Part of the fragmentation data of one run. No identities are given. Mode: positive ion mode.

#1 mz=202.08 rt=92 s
MAJOR: 86.097,90.948,113.964,142.961,159.969,160.972 | MODERATE: 72.938,87.100,114.966,141.959

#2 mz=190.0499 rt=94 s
MAJOR: 162.055,190.050 | MODERATE: 139.018 | MINOR: 97.008,116.050,121.008,167.049

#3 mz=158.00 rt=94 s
MAJOR: 97.008,125.003 | MODERATE: 78.998,106.992 | MINOR: 102.092,111.023,116.986,139.018,148.019,158.003

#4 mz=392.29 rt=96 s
MAJOR: 149.023,150.027 | MODERATE: 71.086,167.034 | MINOR: 57.071,72.090,168.037,231.142,308.169,356.190

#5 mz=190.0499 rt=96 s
MAJOR: 162.055,190.050 | MODERATE: 121.008,139.018 | MINOR: 97.008,116.049,121.966,153.034,167.048

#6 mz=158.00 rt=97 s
MAJOR: 97.008,125.003 | MODERATE: 78.998,106.992 | MINOR: 60.987,102.092,139.018,143.073,148.019,158.003

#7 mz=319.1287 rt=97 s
MAJOR: 182.084,211.086,319.129 | MODERATE: 301.119 | MINOR: 84.081,98.984,195.092,209.072,247.087,265.097

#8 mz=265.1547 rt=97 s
MAJOR: 195.149,237.160 | MODERATE: 86.097,120.081,150.128,178.122,247.144,265.156 | MINOR: 65.892,209.165

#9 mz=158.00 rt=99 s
MAJOR: 97.008,125.003 | MODERATE: 78.998,106.992 | MINOR: 60.987,102.092,111.024,139.018,148.019,158.003

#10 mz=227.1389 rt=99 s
MAJOR: 185.128,227.139 | MODERATE: 100.040,137.107,149.108,163.123,191.118,209.129 | MINOR: 199.144,203.938

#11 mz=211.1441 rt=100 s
MAJOR: 84.081,96.045,152.107,169.133,211.144 | MODERATE: 65.956,151.123 | MINOR: 68.050,124.112,193.134

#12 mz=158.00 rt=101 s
MAJOR: 97.008,125.003 | MODERATE: 78.998,106.992 | MINOR: 102.092,111.024,121.008,139.018,148.018,158.003

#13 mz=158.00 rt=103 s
MAJOR: 97.008,125.003 | MODERATE: 78.998,106.992 | MINOR: 102.092,111.024,121.008,139.018,148.019,158.003

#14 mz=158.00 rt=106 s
MAJOR: 97.008,125.003 | MODERATE: 78.998,106.992 | MINOR: 102.092,111.024,121.008,139.018,148.018,158.003

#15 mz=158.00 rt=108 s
MAJOR: 97.008,125.003 | MODERATE: 78.998,106.992 | MINOR: 60.987,102.092,111.023,139.018,148.018,158.003

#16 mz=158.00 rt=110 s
MAJOR: 97.008,125.003 | MODERATE: 78.998,106.992 | MINOR: 60.987,111.024,121.008,139.018,148.018,158.003

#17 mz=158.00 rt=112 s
MAJOR: 97.008,125.003 | MODERATE: 78.998,106.992 | MINOR: 60.987,102.092,111.023,139.018,148.019,158.003

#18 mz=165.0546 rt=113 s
MAJOR: 147.044 | MODERATE: 91.055,119.049 | MINOR: 123.045,141.979,165.055

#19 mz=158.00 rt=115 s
MAJOR: 97.008,125.003 | MODERATE: 78.998,106.992 | MINOR: 60.987,102.092,111.024,139.018,148.018,158.003

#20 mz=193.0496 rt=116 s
MAJOR: 165.055 | MODERATE: 119.049,193.049 | MINOR: 68.998,91.055,109.065,123.044,137.060,147.044,150.031

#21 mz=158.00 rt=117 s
MAJOR: 97.008,125.003 | MODERATE: 78.998,106.992 | MINOR: 102.092,111.023,121.008,139.018,148.019,158.003

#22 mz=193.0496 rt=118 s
MAJOR: 165.055 | MODERATE: 119.049,193.050 | MINOR: 68.998,91.055,109.065,123.044,137.060,147.044,150.031

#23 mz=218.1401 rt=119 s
MAJOR: 150.077,218.140 | MODERATE: 69.071,162.077 | MINOR: 109.051,123.067,133.051,194.943

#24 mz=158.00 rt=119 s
MAJOR: 97.008,125.003 | MODERATE: 78.998,106.992 | MINOR: 121.008,130.008,130.065,139.018,148.019,158.003

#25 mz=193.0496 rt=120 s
MAJOR: 165.055 | MODERATE: 119.049,193.049 | MINOR: 68.998,81.071,91.055,123.044,137.060,147.044,150.031

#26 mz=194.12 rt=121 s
MAJOR: 135.044,194.117 | MODERATE: 58.066,107.050,166.058 | MINOR: 82.934,137.059,141.970,142.978,170.973

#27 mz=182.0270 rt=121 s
MAJOR: 164.016,182.027 | MODERATE: 136.022 | MINOR: 79.018,86.006,116.966,124.022,129.996,139.982,152.016

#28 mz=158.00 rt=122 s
MAJOR: 97.008,125.003 | MODERATE: 78.998,106.992 | MINOR: 60.987,111.024,121.008,139.018,148.018,158.003

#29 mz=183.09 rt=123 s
MAJOR: 113.964,183.092 | MODERATE: 131.974,159.969 | MINOR: 56.943,72.938,90.948,141.959,155.975,165.020

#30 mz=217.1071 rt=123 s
MAJOR: 83.050,111.044,155.070,173.081,217.107 | MODERATE: 55.055,89.060,101.060,129.055,199.097

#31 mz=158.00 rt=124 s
MAJOR: 97.008,125.003 | MODERATE: 78.998,106.992 | MINOR: 102.092,111.023,121.008,139.018,148.018,158.003

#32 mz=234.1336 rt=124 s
MAJOR: 173.081,217.107 | MODERATE: 111.044,155.070 | MINOR: 55.055,83.050,89.060,101.060,129.055,199.097

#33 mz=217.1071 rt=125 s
MAJOR: 83.050,111.044,155.070,173.081,217.107 | MODERATE: 55.055,89.060,101.060,129.055,199.097

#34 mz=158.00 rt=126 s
MAJOR: 97.008,125.003 | MODERATE: 78.998,106.992 | MINOR: 60.987,111.024,121.007,139.018,148.018,158.002

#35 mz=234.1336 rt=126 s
MAJOR: 173.081,217.107 | MODERATE: 111.044,155.070 | MINOR: 55.055,83.050,89.060,101.060,129.055,199.096

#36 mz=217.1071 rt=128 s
MAJOR: 83.050,111.044,155.070,173.081,217.107 | MODERATE: 55.055,89.060,101.060,129.055,199.097

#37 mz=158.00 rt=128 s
MAJOR: 97.008,125.003 | MODERATE: 78.998,106.992 | MINOR: 102.092,111.024,121.008,139.018,148.018,158.003

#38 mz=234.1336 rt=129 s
MAJOR: 173.081,217.107 | MODERATE: 111.044,155.070 | MINOR: 55.055,83.050,101.060,129.055,191.972,199.097

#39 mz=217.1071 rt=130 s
MAJOR: 83.050,111.044,155.070,173.081,217.107 | MODERATE: 55.055,89.060,101.060,129.055,199.096

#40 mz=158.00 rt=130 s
MAJOR: 97.008,125.003 | MODERATE: 78.998,106.992 | MINOR: 102.092,111.024,121.008,139.018,148.019,158.002

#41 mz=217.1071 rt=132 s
MAJOR: 83.050,111.044,155.070,173.081,217.107 | MODERATE: 55.055,89.060,101.060,129.055,199.096

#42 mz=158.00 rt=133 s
MAJOR: 97.008,125.003 | MODERATE: 78.998,106.992 | MINOR: 60.987,111.024,121.008,139.018,148.018,158.003

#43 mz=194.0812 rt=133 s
MAJOR: 94.066,130.065,135.044,148.076,176.071 | MINOR: 55.019,58.066,101.024,106.065,107.049

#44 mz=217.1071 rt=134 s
MAJOR: 83.050,111.044,155.070,173.081,217.107 | MODERATE: 55.055,89.060,101.060,129.055,199.096

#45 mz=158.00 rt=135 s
MAJOR: 97.008,125.003 | MODERATE: 78.998,106.992 | MINOR: 60.987,111.024,121.008,139.018,148.018,158.003

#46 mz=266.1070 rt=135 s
MAJOR: 182.049,266.107 | MODERATE: 134.046,248.096 | MINOR: 152.057,165.023,217.107,231.070

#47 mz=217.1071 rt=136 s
MAJOR: 111.044,155.070,173.081,217.107 | MODERATE: 55.055,83.050,89.060,101.060,129.055,199.096

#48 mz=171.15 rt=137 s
MAJOR: 72.045,89.071,171.149 | MODERATE: 55.055,83.086 | MINOR: 53.940,69.071,97.008,126.956,144.966

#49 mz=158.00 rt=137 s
MAJOR: 97.008,125.003 | MODERATE: 78.998,106.992 | MINOR: 111.024,120.024,121.008,139.018,148.018,158.003

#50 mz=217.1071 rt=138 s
MAJOR: 83.050,111.044,155.070,173.081,217.107 | MODERATE: 55.055,89.060,101.060,129.055,199.097

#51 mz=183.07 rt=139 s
MAJOR: 113.964,131.974,165.055 | MODERATE: 56.943,72.938,141.959,159.969 | MINOR: 81.071,90.948,155.975

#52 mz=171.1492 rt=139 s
MAJOR: 72.045,89.071,171.149 | MODERATE: 55.055,83.086 | MINOR: 88.953,126.955,144.966,148.018,153.056

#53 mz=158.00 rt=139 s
MAJOR: 97.008,125.003 | MODERATE: 78.998,106.992 | MINOR: 60.987,111.024,121.008,139.018,148.018,158.003

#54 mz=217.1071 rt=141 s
MAJOR: 83.050,111.044,155.070,173.081,217.107 | MODERATE: 55.055,89.060,101.060,129.055 | MINOR: 173.013

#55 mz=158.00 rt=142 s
MAJOR: 97.008,125.003 | MODERATE: 78.998,106.992 | MINOR: 60.987,111.023,121.007,139.018,148.018,158.002

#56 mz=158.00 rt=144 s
MAJOR: 97.008,125.003 | MODERATE: 78.998,106.992 | MINOR: 60.987,102.092,121.008,139.018,148.019,158.003

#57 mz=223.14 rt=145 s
MAJOR: 91.058,136.112,195.149,209.011 | MODERATE: 73.048,80.050,149.023,153.138,207.032 | MINOR: 86.097

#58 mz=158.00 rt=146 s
MAJOR: 97.008,125.003 | MODERATE: 78.998,106.992 | MINOR: 111.024,121.008,130.008,139.018,148.018,158.003

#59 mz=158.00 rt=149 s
MAJOR: 97.008,125.003 | MODERATE: 78.998,106.992 | MINOR: 60.987,111.024,121.008,139.018,148.019,158.003

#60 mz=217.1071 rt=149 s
MAJOR: 83.050,111.044,155.070,173.081,217.107 | MODERATE: 55.055,89.060,98.061,101.060,129.055

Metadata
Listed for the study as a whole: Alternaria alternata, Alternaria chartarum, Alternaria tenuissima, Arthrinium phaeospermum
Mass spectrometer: Q Exactive Plus
Preparation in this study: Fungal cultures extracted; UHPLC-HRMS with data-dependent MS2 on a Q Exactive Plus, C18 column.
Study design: Untargeted metabolomics of environmental fungal strains isolated from the region, grown in culture. Culture medium blanks are included alongside the strains for comparison.
Sample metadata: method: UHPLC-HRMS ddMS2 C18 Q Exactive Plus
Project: environmental fungi dataset 01
Repository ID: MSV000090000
